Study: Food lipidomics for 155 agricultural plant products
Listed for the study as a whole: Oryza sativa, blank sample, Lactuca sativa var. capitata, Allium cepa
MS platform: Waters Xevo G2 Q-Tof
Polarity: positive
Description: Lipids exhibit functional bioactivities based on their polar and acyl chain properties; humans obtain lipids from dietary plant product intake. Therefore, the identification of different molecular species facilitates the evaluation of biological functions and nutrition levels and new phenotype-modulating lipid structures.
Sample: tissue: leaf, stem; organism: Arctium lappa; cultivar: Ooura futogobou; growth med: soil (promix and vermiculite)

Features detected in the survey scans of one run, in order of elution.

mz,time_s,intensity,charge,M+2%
837.6558,371,1.4e3,-,-
815.6692,371,6.0e2,-,-
844.6099,371,5.5e2,-,-
695.4632,371,5.4e2,-,-
808.5347,371,2.8e2,-,-
894.5341,373,1.0e3,-,-
884.7071,373,9.5e2,-,-
785.5809,373,6.4e2,-,-
688.4900,373,5.8e2,-,-
697.4677,373,4.5e2,-,-
566.5327,373,4.4e2,-,-
761.5912,373,4.1e2,-,-
565.5237,373,3.8e2,-,-
759.5698,375,1.3e3,-,-
165.1321,375,6.5e2,-,-
792.5509,375,6.2e2,-,-
1051.8009,375,5.4e2,-,-
566.5543,375,5.2e2,-,-
829.6721,375,4.4e2,-,-
907.5188,375,4.2e2,-,-
909.5376,375,3.1e2,-,-
170.1283,377,7.8e2,-,-
864.6704,377,6.9e2,-,-
716.5187,377,5.2e2,-,-
692.5244,377,3.4e2,-,-
1032.8119,378,1.0e3,-,-
177.1601,378,3.2e2,-,-
744.5996,380,9.3e2,-,-
875.5480,380,7.2e2,-,-
710.4660,380,3.5e2,-,-
886.7620,380,2.9e2,-,-
884.7427,381,1.3e3,-,-
534.4888,381,8.9e2,-,-
716.5408,381,6.1e2,-,-
668.6250,381,3.3e2,-,-
783.5627,382,6.9e2,-,-
576.5190,382,5.2e2,-,-
739.4836,382,4.0e2,-,-
650.6111,382,4.0e2,-,-
682.6435,383,1.3e3,-,-
1056.8128,383,1.2e3,-,-
683.6549,383,1.1e3,-,-
780.0421,383,5.6e2,1,-
649.6035,383,5.2e2,-,-
461.3725,383,4.8e2,-,-
1460.9713,383,4.8e2,-,-
594.5404,383,2.8e2,-,-
1027.8081,385,1.3e3,-,-
782.5486,385,1.1e3,-,-
785.5696,385,7.4e2,-,-
536.4411,385,5.8e2,-,-
522.4939,385,5.7e2,-,-
748.6098,385,5.3e2,-,-
757.5739,385,3.0e2,-,-
1029.7550,386,1.1e3,-,-
190.9573,386,4.9e2,-,-
169.1337,386,4.5e2,-,-
895.5446,386,3.3e2,-,-
461.3857,386,3.2e2,-,-
780.6401,387,7.0e2,1,-
595.5483,387,3.9e2,-,-
570.5468,387,3.7e2,-,-
823.6491,387,3.5e2,-,-
582.4646,387,3.0e2,-,-
535.4318,388,1.3e3,1,-
714.5016,388,1.1e3,-,-
597.4370,388,8.0e2,-,-
685.6184,388,6.6e2,-,-
686.6067,388,6.3e2,-,-
559.5113,388,4.5e2,-,-
521.4966,389,9.2e2,-,-
581.4478,389,6.7e2,-,-
892.5505,389,4.3e2,-,-
824.6859,389,3.9e2,-,-
118.0871,389,3.6e2,-,-
575.5022,389,3.6e2,-,-
582.4267,390,4.8e2,-,-
908.5157,390,4.2e2,-,-
689.5071,390,3.5e2,-,-
129.1044,390,3.2e2,-,-
781.6371,391,1.1e3,-,-
893.5356,391,1.1e3,-,-
747.5894,391,9.7e2,-,-
873.5165,391,9.2e2,-,-
874.5054,391,4.5e2,-,-
392.2821,391,3.6e2,-,-
617.5571,391,3.5e2,-,-
640.5845,392,1.1e3,-,-
787.5916,392,4.8e2,-,-
533.4965,392,4.1e2,-,-
772.2720,392,3.9e2,-,-
392.2905,392,3.8e2,-,-
695.6370,393,7.6e2,-,-
781.5554,393,3.2e2,-,-
114.0907,393,3.2e2,-,-
188.9589,394,7.9e2,-,-
620.5720,394,7.0e2,-,-
563.5611,394,5.4e2,-,-
1460.9501,394,3.4e2,-,-
707.6788,394,2.9e2,-,-
